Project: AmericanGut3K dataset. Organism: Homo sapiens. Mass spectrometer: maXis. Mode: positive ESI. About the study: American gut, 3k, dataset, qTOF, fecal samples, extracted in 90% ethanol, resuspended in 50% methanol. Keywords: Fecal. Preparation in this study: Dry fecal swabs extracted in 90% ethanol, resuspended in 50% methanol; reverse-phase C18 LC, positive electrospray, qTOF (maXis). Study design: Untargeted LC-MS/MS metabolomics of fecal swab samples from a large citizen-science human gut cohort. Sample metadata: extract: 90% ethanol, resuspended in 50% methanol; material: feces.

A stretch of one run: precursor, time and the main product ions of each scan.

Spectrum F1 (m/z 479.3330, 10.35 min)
82.9813 , 581
98.9836 , 730
124.9395 , 552
158.9656 , 283
175.0332 , 552
308.8889 , 313
311.1383 , 999
410.9451 , 298
411.2006 , 283
413.2150 , 373
458.2504 , 373
476.2932 , 477
477.2393 , 313
477.2852 , 313

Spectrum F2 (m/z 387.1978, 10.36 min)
80.9454 , 25
215.0152 , 28
250.8569 , 36
258.9939 , 33
296.0402 , 28
303.0015 , 28
341.1875 , 39
341.3309 , 24
349.0086 , 23
367.7838 , 25
370.8703 , 21
385.1724 , 24
385.2547 , 204
387.1994 , 999

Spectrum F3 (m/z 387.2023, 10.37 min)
119.0868 , 96
138.0231 , 166
145.0248 , 123
158.1253 , 219
276.9357 , 112
283.1439 , 118
305.9830 , 144
341.2027 , 123
343.1922 , 112
346.9530 , 139
369.2334 , 150
371.2254 , 112
385.1815 , 171
385.2565 , 999

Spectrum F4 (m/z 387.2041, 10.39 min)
123.1153 , 143
180.9810 , 97
283.1517 , 108
289.1520 , 164
317.9282 , 87
340.3434 , 143
341.1920 , 399
342.2057 , 113
343.1972 , 108
357.1906 , 108
368.0233 , 118
385.2545 , 999
385.3128 , 220

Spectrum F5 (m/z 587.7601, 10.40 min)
90.9752 , 548
185.1372 , 490
214.1566 , 627
247.1721 , 548
285.1353 , 450
285.8605 , 666
312.2143 , 490
399.8182 , 548
416.1079 , 509
436.7886 , 509
584.4490 , 921
585.2974 , 744
585.4395 , 999
585.9005 , 490

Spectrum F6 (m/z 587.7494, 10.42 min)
115.0806 , 670
115.1110 , 728
117.0887 , 514
162.9962 , 414
173.1501 , 785
176.1824 , 428
206.1444 , 457
214.1581 , 400
231.1748 , 414
272.2007 , 656
293.1902 , 500
452.0987 , 428
527.1307 , 428
587.7458 , 999

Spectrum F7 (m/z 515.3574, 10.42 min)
98.9819 , 53
141.1653 , 103
226.9572 , 53
242.9259 , 48
247.2560 , 71
257.2659 , 57
321.2234 , 64
376.9781 , 41
413.2468 , 41
429.2509 , 53
449.2055 , 46
457.3443 , 71
513.4133 , 119
515.3550 , 999

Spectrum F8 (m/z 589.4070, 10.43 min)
81.0266 , 81
115.1090 , 134
133.1035 , 71
174.1491 , 84
175.1425 , 84
214.1572 , 68
231.1979 , 66
285.8629 , 168
301.2223 , 108
418.9825 , 68
437.3046 , 105
587.4055 , 128
587.5546 , 341
589.4094 , 999

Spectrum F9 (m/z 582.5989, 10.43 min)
87.0414 , 97
157.1219 , 88
243.1762 , 100
281.2928 , 132
282.2798 , 999
283.2777 , 293
299.3040 , 272
389.2554 , 103
413.9371 , 91
515.3217 , 105
537.5360 , 891
538.5486 , 401
579.7327 , 105
580.8929 , 123

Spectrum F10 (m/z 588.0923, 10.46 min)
162.9982 , 520
168.0468 , 707
243.1761 , 936
247.1588 , 645
285.8658 , 624
301.2258 , 582
309.9297 , 582
408.2745 , 604
408.7696 , 520
530.9854 , 541
582.0641 , 728
584.8822 , 645
585.3932 , 999
586.5552 , 520

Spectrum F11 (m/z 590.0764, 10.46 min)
247.1755 , 71
273.1653 , 76
351.0021 , 66
400.2778 , 84
530.9342 , 79
543.3880 , 68
566.9996 , 99
586.0854 , 68
587.4164 , 150
587.5552 , 347
588.2941 , 127
588.4247 , 162
588.5498 , 170
590.0807 , 999

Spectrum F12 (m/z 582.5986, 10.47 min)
90.9751 , 99
117.0885 , 90
248.1781 , 121
255.2370 , 108
281.2911 , 192
282.2805 , 999
299.3006 , 170
495.9979 , 90
537.5328 , 687
538.5435 , 275
579.3546 , 124
579.8914 , 173
580.0261 , 108
580.6152 , 96

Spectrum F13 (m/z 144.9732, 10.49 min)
117.9808 , 22
121.9391 , 38
121.9650 , 999
123.9647 , 25
131.9376 , 22
131.9611 , 395
132.9613 , 37

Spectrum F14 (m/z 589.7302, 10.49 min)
115.1131 , 132
206.1355 , 55
247.0483 , 46
282.2823 , 46
305.2112 , 59
309.3323 , 63
330.2409 , 46
419.0028 , 50
463.0034 , 63
556.8566 , 97
587.4165 , 193
587.5433 , 633
588.0874 , 53
589.7390 , 999
